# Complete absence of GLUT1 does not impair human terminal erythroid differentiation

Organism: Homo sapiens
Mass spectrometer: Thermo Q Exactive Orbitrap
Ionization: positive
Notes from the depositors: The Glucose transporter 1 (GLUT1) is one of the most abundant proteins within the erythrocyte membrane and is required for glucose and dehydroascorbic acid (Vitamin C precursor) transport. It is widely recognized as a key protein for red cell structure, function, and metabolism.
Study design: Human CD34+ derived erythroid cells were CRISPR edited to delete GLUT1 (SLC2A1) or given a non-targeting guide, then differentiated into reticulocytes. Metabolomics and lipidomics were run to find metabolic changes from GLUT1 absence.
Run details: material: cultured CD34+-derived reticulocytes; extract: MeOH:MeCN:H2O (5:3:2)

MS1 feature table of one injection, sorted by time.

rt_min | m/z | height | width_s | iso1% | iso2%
1.64 | 215.9116 | 8.3e3 | 4 | - | -
1.64 | 116.9623 | 7.2e3 | 3 | - | -
1.65 | 210.1123 | 9.8e4 | 3 | - | -
1.65 | 112.1124 | 7.2e4 | 5 | - | -
1.65 | 146.1651 | 3.8e4 | 5 | - | -
1.65 | 161.9695 | 1.9e4 | 52 | - | -
1.65 | 295.1191 | 1.7e4 | 3 | - | -
1.65 | 118.9677 | 1.5e4 | 41 | - | -
1.65 | 112.0761 | 1.2e4 | 39 | - | -
1.65 | 97.0101 | 9.1e3 | 4 | - | -
1.66 | 247.1663 | 2.1e5 | 2 | - | -
1.66 | 129.1387 | 8.3e4 | 4 | - | -
1.66 | 173.0783 | 6.5e4 | 3 | - | -
1.66 | 85.0893 | 5.4e4 | 4 | - | -
1.66 | 93.6025 | 4.1e4 | 3 | - | -
1.66 | 208.1331 | 3.1e4 | 3 | - | -
1.66 | 116.1437 | 2.9e4 | 3 | - | -
1.66 | 71.0738 | 1.8e4 | 4 | - | -
1.66 | 213.1596 | 1.0e4 | 35 | - | -
1.67 | 221.1696 | 2.1e5 | 1 | - | -
1.67 | 202.1072 | 1.3e5 | 2 | - | -
1.67 | 240.1803 | 1.1e5 | 2 | - | -
1.67 | 162.0761 | 5.0e4 | 5 | - | -
1.67 | 184.0968 | 4.9e4 | 2 | - | -
1.67 | 236.1279 | 4.7e4 | 2 | - | -
1.67 | 206.1388 | 1.9e4 | 2 | - | -
1.68 | 242.1748 | 2.5e5 | 1 | - | -
1.68 | 709.7904 | 2.2e5 | 1 | - | -
1.68 | 116.0710 | 2.1e5 | 5 | - | -
1.68 | 252.6775 | 1.9e5 | 1 | - | -
1.68 | 710.3634 | 1.5e5 | 1 | - | -
1.68 | 351.2429 | 1.3e5 | 1 | - | -
1.68 | 252.9284 | 1.2e5 | 1 | - | -
1.68 | 827.7544 | 1.0e5 | 1 | - | -
1.68 | 230.1399 | 8.4e4 | 2 | - | -
1.68 | 709.6475 | 8.3e4 | 1 | - | -
1.68 | 263.1024 | 7.2e4 | 3 | - | -
1.68 | 233.1494 | 7.0e4 | 2 | - | -
1.68 | 231.0838 | 5.4e4 | 3 | - | -
1.68 | 111.9687 | 5.1e4 | 61 | - | -
1.68 | 346.2222 | 5.0e4 | 2 | - | -
1.68 | 189.1233 | 4.5e4 | 2 | - | -
1.68 | 120.0810 | 4.4e4 | 3 | - | -
1.68 | 114.9718 | 3.0e4 | 55 | - | -
1.68 | 140.9617 | 1.8e4 | 15 | - | -
1.68 | 394.1639 | 2.5e5 | 2 | - | -
1.68 | 461.2625 | 2.0e5 | 1 | - | -
1.68 | 461.0120 | 2.0e5 | 1 | - | -
1.68 | 232.1542 | 1.3e5 | 2 | - | -
1.68 | 235.1853 | 1.2e5 | 2 | - | -
1.68 | 193.1384 | 1.2e5 | 3 | 24 | -
1.68 | 392.1481 | 1.1e5 | 2 | - | -
1.68 | 77.9996 | 1.0e5 | 18 | - | -
1.68 | 445.1383 | 6.6e4 | 2 | - | -
1.68 | 238.6620 | 4.5e4 | 2 | - | -
1.68 | 166.0863 | 4.2e4 | 4 | - | -
1.68 | 171.1253 | 3.9e4 | 2 | - | -
1.68 | 151.0352 | 2.7e4 | 54 | - | -
1.68 | 199.9877 | 2.6e4 | 16 | - | -
1.68 | 90.0088 | 2.6e4 | 2 | - | -
1.68 | 186.9809 | 1.9e4 | 17 | - | -
1.68 | 292.1024 | 1.6e4 | 2 | - | -
1.69 | 133.0860 | 2.5e5 | 2 | - | -
1.69 | 304.1500 | 1.9e5 | 2 | - | -
1.69 | 343.1987 | 1.6e5 | 1 | - | -
1.69 | 315.1336 | 1.1e5 | 1 | - | -
1.69 | 157.0835 | 1.1e5 | 2 | - | -
1.69 | 284.1856 | 9.9e4 | 1 | - | -
1.69 | 177.1121 | 9.7e4 | 2 | - | -
1.69 | 229.1546 | 8.4e4 | 2 | - | -
1.69 | 176.0740 | 8.0e4 | 2 | - | -
1.69 | 89.0604 | 7.9e4 | 2 | - | -
1.69 | 170.0811 | 7.6e4 | 2 | - | -
1.69 | 200.0917 | 7.3e4 | 3 | - | -
1.69 | 123.1171 | 6.1e4 | 4 | - | -
1.69 | 654.2073 | 5.7e4 | 2 | 34 | -
1.69 | 122.0967 | 5.7e4 | 3 | - | -
1.69 | 140.0682 | 5.6e4 | 53 | - | -
1.69 | 151.0965 | 5.1e4 | 4 | - | -
1.69 | 143.0941 | 4.0e4 | 2 | - | -
1.69 | 86.0971 | 3.6e4 | 4 | - | -
1.69 | 150.1278 | 3.1e4 | 4 | - | -
1.69 | 83.0382 | 2.6e4 | 51 | - | -
1.69 | 126.9677 | 2.3e4 | 7 | - | -
1.69 | 145.9544 | 2.1e4 | 54 | - | -
1.69 | 87.0448 | 1.9e4 | 12 | - | -
1.69 | 138.9954 | 1.7e4 | 7 | - | -
1.69 | 93.0705 | 1.5e4 | 55 | - | -
1.70 | 231.1703 | 2.0e5 | 2 | - | -
1.70 | 227.0790 | 1.5e5 | 1 | - | -
1.70 | 132.1020 | 9.2e4 | 2 | - | -
1.70 | 100.0762 | 8.4e4 | 65 | - | -
1.70 | 226.0710 | 8.1e4 | 2 | - | -
1.70 | 131.9743 | 7.0e4 | 53 | - | -
1.70 | 111.0445 | 5.2e4 | 2 | - | -
1.70 | 99.0143 | 5.1e4 | 7 | - | -
1.70 | 97.5149 | 5.1e4 | 35 | - | -
1.70 | 88.0049 | 5.0e4 | 11 | - | -
1.70 | 122.0273 | 2.4e4 | 4 | - | -
1.70 | 182.0814 | 2.2e4 | 6 | - | -
